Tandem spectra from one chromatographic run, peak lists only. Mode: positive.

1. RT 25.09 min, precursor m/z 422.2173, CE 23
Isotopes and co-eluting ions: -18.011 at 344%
{75.9682 15; 136.0379 14; 171.0364 15; 177.8918 14; 202.0776 100; 309.3280 14; 320.2392 14; 341.9691 16}

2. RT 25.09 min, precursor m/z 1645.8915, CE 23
{164.7405 47; 170.0550 49; 174.2561 64; 195.0393 66; 202.0777 100; 273.9284 48; 425.8995 57; 475.5273 60; 513.6564 49; 557.7816 46; 624.7674 53; 893.7867 72}

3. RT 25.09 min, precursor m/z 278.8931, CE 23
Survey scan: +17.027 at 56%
{67.8998 21; 75.8805 20; 151.0776 23; 202.0781 100; 211.7977 24; 216.8972 22}

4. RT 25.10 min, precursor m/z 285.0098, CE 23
{97.0440 19; 202.0779 100; 238.1227 21}

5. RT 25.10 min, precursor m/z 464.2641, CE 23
{87.0490 28; 99.9514 23; 167.9703 24; 188.0659 23; 202.0777 100; 239.9649 21; 270.0740 22; 375.9815 24}

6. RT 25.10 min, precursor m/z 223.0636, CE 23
{77.9664 17; 90.9901 17; 96.9134 18; 100.0990 17; 155.1196 18; 167.9844 18; 202.0775 78; 223.0637 100}

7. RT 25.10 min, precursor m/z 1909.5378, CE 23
{202.0783 100; 273.5887 31; 391.3984 25; 391.8229 24; 416.9097 22; 427.7771 23; 590.6203 25; 1134.6625 24; 1725.4230 28}

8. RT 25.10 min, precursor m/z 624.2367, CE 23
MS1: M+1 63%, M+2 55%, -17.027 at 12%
{91.8791 28; 162.8432 28; 200.8597 26; 202.0780 100; 214.9734 29; 231.0364 31; 303.1533 27; 492.6889 29}

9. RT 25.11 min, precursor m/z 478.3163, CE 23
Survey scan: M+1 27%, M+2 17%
{55.0375 26; 62.9411 27; 69.9059 34; 202.0780 100; 242.2348 25; 314.1590 27; 373.7106 27}

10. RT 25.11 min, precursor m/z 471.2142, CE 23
{185.7975 20; 202.0776 95; 228.9552 19; 322.2333 22; 333.9997 19; 471.2162 100}

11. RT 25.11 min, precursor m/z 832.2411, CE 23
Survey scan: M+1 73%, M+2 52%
{202.0778 34; 221.0847 14; 239.0953 14; 281.0520 13; 299.0628 31; 355.0700 100; 359.0289 7; 415.0377 16; 429.0893 18; 503.1104 11; 549.7425 7; 640.5658 7}

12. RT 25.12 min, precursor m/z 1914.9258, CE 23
{171.8802 26; 182.5816 19; 202.0776 100; 222.3007 18; 239.5293 19; 290.8623 19; 509.2683 22; 516.6606 17; 564.6744 22; 633.3768 19; 644.0579 19; 750.2188 22; 777.3080 21; 1127.5151 23; 1163.0911 23; 1385.1034 23}

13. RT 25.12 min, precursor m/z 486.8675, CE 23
{161.1509 21; 202.0774 100; 337.2590 19; 386.9101 19}

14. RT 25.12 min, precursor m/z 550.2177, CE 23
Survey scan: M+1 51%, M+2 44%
{94.1296 25; 105.9217 26; 139.8948 27; 202.0775 100}

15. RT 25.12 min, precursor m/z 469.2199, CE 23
{97.0174 17; 104.0801 18; 162.8401 23; 202.0775 100; 450.8004 19; 469.2199 77}

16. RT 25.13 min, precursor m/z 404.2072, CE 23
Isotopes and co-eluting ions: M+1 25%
{53.9181 30; 61.0803 25; 63.9194 27; 66.9101 25; 73.1029 24; 91.0796 27; 117.1582 29; 140.9703 29; 202.0778 100}

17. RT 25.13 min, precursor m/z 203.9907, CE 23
{88.9782 16; 179.0752 16; 202.0776 68; 203.9906 100}

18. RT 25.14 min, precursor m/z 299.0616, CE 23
{71.0467 19; 151.1086 18; 202.0781 100; 299.0607 31}

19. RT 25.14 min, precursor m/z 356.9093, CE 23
{73.0468 32; 140.1227 18; 202.0779 100; 285.0096 19; 287.0070 52; 331.8117 18}

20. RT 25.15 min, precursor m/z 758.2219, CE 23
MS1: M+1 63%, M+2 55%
{107.9667 9; 149.0449 8; 167.0555 11; 202.0782 14; 221.0851 15; 223.0622 6; 225.0432 12; 239.0952 21; 281.0506 30; 295.1032 10; 299.0619 100; 355.0703 44; 359.0286 42; 369.1224 6; 415.0372 48; 429.0887 63; 503.1078 55; 640.4738 6}

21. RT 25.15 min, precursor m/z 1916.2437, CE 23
{202.0783 100; 230.6487 27; 255.4661 29; 270.8419 32; 307.9250 26; 310.9872 29; 315.0598 28; 432.6217 27; 651.1785 30; 1055.7943 33; 1220.0630 30; 1249.0662 32; 1516.8804 31; 1799.4259 35}

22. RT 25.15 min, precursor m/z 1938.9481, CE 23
{165.5150 25; 175.1686 22; 202.0779 100; 266.8830 29; 303.4429 22; 365.5245 23; 390.9752 25; 420.2508 23; 488.9991 24; 624.8033 25; 1414.8804 25; 1525.9290 30}

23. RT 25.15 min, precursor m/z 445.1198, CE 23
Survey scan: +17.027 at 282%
{120.1584 24; 129.9650 21; 143.8770 22; 202.0774 100; 203.1736 23; 220.7568 18; 235.2816 22; 243.0999 21; 359.0288 72; 377.0079 21; 404.4478 26}

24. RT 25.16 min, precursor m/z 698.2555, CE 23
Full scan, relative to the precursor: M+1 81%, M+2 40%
{74.0271 23; 82.1038 26; 113.9005 26; 181.0040 28; 202.0778 100; 293.1559 27; 427.8476 26; 554.7548 28}

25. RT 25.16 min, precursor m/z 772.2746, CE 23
{80.9479 22; 93.9021 18; 141.0170 22; 202.0774 100}

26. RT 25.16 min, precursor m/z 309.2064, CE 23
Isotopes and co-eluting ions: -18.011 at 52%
{124.0888 20; 202.0776 100; 205.0238 24; 250.9745 21}

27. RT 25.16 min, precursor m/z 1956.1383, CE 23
{195.4542 30; 202.0777 100; 222.1267 30; 245.5802 25; 248.4238 26; 280.9576 28; 466.3396 26; 764.2729 35}

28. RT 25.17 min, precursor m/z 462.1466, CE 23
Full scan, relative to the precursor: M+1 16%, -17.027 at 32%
{74.0692 24; 75.9396 26; 192.8733 22; 202.0777 100; 399.1878 24}

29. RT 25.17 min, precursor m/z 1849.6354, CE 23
{170.4225 30; 202.0782 100; 204.8663 28; 261.8373 33; 432.6314 27; 518.5846 29; 609.9803 26; 1012.1554 30; 1111.2792 32; 1332.0446 38; 1400.4449 31; 1762.0789 32}

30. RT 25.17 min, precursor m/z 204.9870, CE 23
{88.9784 14; 189.1746 11; 200.0342 12; 202.0773 61; 204.9871 100}

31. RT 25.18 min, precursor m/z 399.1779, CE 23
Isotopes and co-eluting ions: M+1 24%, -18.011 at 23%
{86.9700 3; 185.9602 3; 190.1667 3; 202.0776 15; 236.8496 3; 308.2159 3; 396.3536 3; 399.1780 100}

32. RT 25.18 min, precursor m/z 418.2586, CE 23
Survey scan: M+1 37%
{150.8153 22; 173.0831 25; 175.9361 23; 202.0781 100}

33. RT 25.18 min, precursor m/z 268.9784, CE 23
{55.5096 17; 73.8146 19; 109.5576 20; 202.0779 100}

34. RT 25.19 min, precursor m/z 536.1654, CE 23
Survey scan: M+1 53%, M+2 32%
{96.9857 26; 102.0580 24; 202.0775 97; 281.0514 48; 299.0614 100; 373.2697 26; 415.0363 46}

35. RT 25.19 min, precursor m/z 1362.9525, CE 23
{142.0422 17; 143.1718 18; 202.0780 100; 333.1858 23; 409.8572 22; 1303.6260 27}

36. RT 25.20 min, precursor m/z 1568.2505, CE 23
{202.0782 100; 463.7139 26; 1459.5371 35}

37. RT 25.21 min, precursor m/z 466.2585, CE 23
{88.0975 22; 93.0410 26; 110.9530 26; 202.0778 100; 258.1683 28; 266.9718 28; 296.3501 27; 302.8057 27; 313.3177 25; 330.7832 28; 345.0286 29; 360.7098 25; 400.9564 32; 438.0070 28}

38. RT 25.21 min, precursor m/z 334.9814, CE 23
{162.0020 22; 202.0781 100; 205.0230 35; 226.7464 19; 248.7583 21; 258.2320 20; 267.1812 23}

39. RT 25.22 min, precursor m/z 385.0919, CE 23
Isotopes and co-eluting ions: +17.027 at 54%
{148.8940 12; 202.0778 67; 232.8335 13; 277.1772 11; 385.0919 100}

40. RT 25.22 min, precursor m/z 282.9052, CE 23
{109.1488 25; 153.9525 27; 202.0777 100}

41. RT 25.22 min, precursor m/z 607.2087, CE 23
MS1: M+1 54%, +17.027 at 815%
{80.8986 19; 202.0775 100; 282.3507 21; 328.9417 18; 577.2269 18}

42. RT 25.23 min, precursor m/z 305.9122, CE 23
{76.0499 23; 80.9813 28; 202.0779 100; 243.9211 25; 278.1714 24}

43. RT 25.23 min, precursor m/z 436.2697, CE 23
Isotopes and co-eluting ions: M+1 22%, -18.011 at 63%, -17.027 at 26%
{57.0462 25; 62.9256 20; 87.8739 19; 106.9589 21; 195.1074 19; 202.0772 100; 346.8399 20; 363.7897 19}

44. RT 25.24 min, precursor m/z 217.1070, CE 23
{74.9369 22; 114.0033 20; 127.0940 20; 154.0188 23; 155.0702 36; 202.0781 63; 203.0815 24; 217.1065 100}

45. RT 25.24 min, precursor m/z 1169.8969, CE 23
{124.8365 26; 202.0784 100; 283.1053 23; 478.9854 27; 565.5165 29; 683.3074 27; 849.0707 26}

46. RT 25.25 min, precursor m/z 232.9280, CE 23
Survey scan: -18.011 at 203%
{202.0774 100; 203.0834 23}

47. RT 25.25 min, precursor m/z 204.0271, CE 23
{55.0811 12; 56.9620 14; 88.9783 19; 202.0773 62; 204.0271 100}

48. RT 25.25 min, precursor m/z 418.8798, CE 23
{59.8902 14; 140.1825 14; 151.0928 13; 202.0775 100; 299.2347 14; 337.2178 14}

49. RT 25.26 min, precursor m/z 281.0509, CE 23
{54.1421 23; 56.8875 18; 85.4011 19; 90.5362 19; 100.1985 18; 111.7625 19; 120.8092 19; 137.4853 22; 142.7029 19; 145.7285 21; 147.2405 21; 184.1609 20; 202.0778 100; 237.5023 21; 281.0501 30}

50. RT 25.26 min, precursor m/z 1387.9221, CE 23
{159.0458 22; 202.0778 100; 218.8865 23; 423.6533 25; 597.4412 27; 709.3935 23; 1041.9791 27}

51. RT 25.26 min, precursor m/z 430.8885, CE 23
{53.9647 24; 202.0777 100; 236.0672 24; 247.7336 29; 268.8097 29; 360.0306 40; 361.0258 92}

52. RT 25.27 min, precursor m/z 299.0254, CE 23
{77.0563 23; 86.0161 26; 183.9776 23; 202.0779 100; 281.0517 24}

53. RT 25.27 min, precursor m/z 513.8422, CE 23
{81.9271 22; 110.9667 28; 117.8529 23; 129.0344 23; 136.9848 22; 202.0781 100; 228.9372 31; 296.9470 27; 314.1385 23; 373.2260 23; 458.9751 30}

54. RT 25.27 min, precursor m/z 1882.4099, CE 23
{174.4779 26; 202.0783 100; 219.3616 28; 247.6217 30; 262.6994 28; 340.0070 29; 663.8197 27; 691.3782 25; 1875.5714 29}

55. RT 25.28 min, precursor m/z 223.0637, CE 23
{73.0020 13; 101.9591 14; 173.8190 14; 178.9792 14; 202.0779 56; 223.0638 100}

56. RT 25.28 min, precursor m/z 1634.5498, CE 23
{202.0782 100; 263.0698 25; 267.5063 29; 268.8856 25; 312.2588 25; 318.0425 23; 385.5090 28; 854.2082 25; 867.6379 32; 1246.2079 30; 1358.0045 34}

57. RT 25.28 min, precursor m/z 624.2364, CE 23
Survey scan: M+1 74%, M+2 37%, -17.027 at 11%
{91.0722 28; 113.9560 34; 126.8754 34; 152.8882 29; 160.8857 26; 168.9678 28; 202.0777 100; 203.0849 38; 209.2193 29; 239.0949 35; 302.3193 28; 306.3485 29; 380.8502 32; 397.4352 32; 411.0204 29; 458.5209 33; 497.6650 29; 572.1238 28}

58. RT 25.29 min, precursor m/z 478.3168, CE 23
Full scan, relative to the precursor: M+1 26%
{135.8931 20; 163.9033 19; 202.0778 100; 261.2132 20; 286.7838 19; 426.7911 20; 431.0595 20}

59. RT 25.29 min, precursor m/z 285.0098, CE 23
{114.0996 19; 202.0782 100}

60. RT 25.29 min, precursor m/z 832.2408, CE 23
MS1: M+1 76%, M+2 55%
{117.8447 7; 151.9761 7; 155.8439 8; 202.0781 31; 203.0840 7; 214.8049 7; 221.0845 9; 239.0951 10; 265.1941 7; 281.0538 10; 299.0628 28; 355.0699 100; 359.0287 11; 414.4992 7; 415.0381 20; 429.0888 11}

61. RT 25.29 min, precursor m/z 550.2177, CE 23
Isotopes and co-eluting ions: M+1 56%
{63.5701 30; 65.5232 23; 67.0102 25; 69.3034 23; 77.3719 30; 82.7532 24; 89.9155 25; 96.3619 25; 102.3117 27; 202.0782 100}

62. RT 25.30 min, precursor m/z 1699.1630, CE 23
{202.0779 100; 293.8512 30; 338.7997 30; 380.0982 32; 418.4614 31; 1158.6924 35}

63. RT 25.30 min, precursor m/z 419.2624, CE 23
{54.0542 20; 62.0702 19; 103.9833 19; 104.8908 18; 124.1457 24; 173.9953 21; 185.1325 22; 187.1325 19; 189.8476 20; 202.0772 100; 307.2384 19; 333.9559 20}

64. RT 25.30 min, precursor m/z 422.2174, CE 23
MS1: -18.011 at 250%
{51.9586 18; 92.8840 21; 180.1639 17; 202.0773 100; 203.0824 23; 263.1115 16; 283.7356 18; 407.1090 19}

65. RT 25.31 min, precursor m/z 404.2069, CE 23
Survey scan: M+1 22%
{56.0220 19; 57.9812 20; 73.9144 18; 136.8177 18; 147.0820 22; 168.1192 20; 201.1838 22; 202.0775 100; 203.0836 23; 204.0555 18; 254.0027 18; 257.2492 21; 292.2422 20; 400.1439 18}

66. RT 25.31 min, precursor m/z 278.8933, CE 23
{53.9132 26; 70.0198 25; 80.9477 48; 134.8420 26; 202.0776 100; 230.8323 24}

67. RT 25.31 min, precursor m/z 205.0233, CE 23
{53.0130 11; 61.9954 11; 88.9781 15; 102.8852 12; 188.8436 11; 202.0776 52; 205.0230 100}

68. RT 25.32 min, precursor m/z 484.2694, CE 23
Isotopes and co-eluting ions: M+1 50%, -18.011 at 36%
{56.9178 32; 76.9927 27; 159.9737 32; 168.1599 35; 202.0777 100; 203.0828 31; 244.2698 37; 363.2580 27; 484.2751 76}

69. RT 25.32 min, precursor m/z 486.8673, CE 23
{54.0431 20; 133.8898 17; 173.7888 22; 202.0776 100}

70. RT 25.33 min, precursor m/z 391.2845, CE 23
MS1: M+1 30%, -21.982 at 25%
{52.5167 18; 54.5686 17; 79.7825 18; 89.3780 18; 95.8261 17; 100.3799 18; 102.1856 18; 134.9518 18; 154.2870 19; 180.6814 17; 202.0776 100; 229.5997 20}

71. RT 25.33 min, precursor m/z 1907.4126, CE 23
{173.4931 24; 188.3486 22; 202.0783 100; 204.9879 20; 235.5694 20; 279.4237 21; 281.2886 22; 319.8746 23; 453.6998 23; 743.0645 24; 1389.9369 25}

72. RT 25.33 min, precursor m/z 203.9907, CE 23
{134.8392 22; 202.0780 83; 203.9910 100}

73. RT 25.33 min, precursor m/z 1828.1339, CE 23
{202.0780 100; 293.3135 27; 350.7032 24; 428.2989 23; 500.7707 29; 931.6426 27; 1338.9285 27; 1554.2640 35}

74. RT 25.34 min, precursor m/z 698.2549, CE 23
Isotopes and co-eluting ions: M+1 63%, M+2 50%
{202.0778 100; 221.0839 42; 227.8779 33; 239.0938 38; 295.1036 84; 342.9663 33; 369.1204 55; 425.9341 35; 465.3930 36; 467.9197 37; 578.4467 39; 595.5245 30; 693.5698 31}

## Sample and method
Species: Homo sapiens
MS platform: Thermo Orbitrap Exploris 240
Study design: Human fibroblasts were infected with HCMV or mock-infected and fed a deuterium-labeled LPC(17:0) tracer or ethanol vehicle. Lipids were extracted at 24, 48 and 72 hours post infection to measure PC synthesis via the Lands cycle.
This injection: strain: HFF-hTERT fibroblasts; treatment: HCMV infection (TB40/E-GFP); material: cultured fibroblast cells; time: 24 hours post infection; sample source: Primary human fibroblast cells (HFF)
Project: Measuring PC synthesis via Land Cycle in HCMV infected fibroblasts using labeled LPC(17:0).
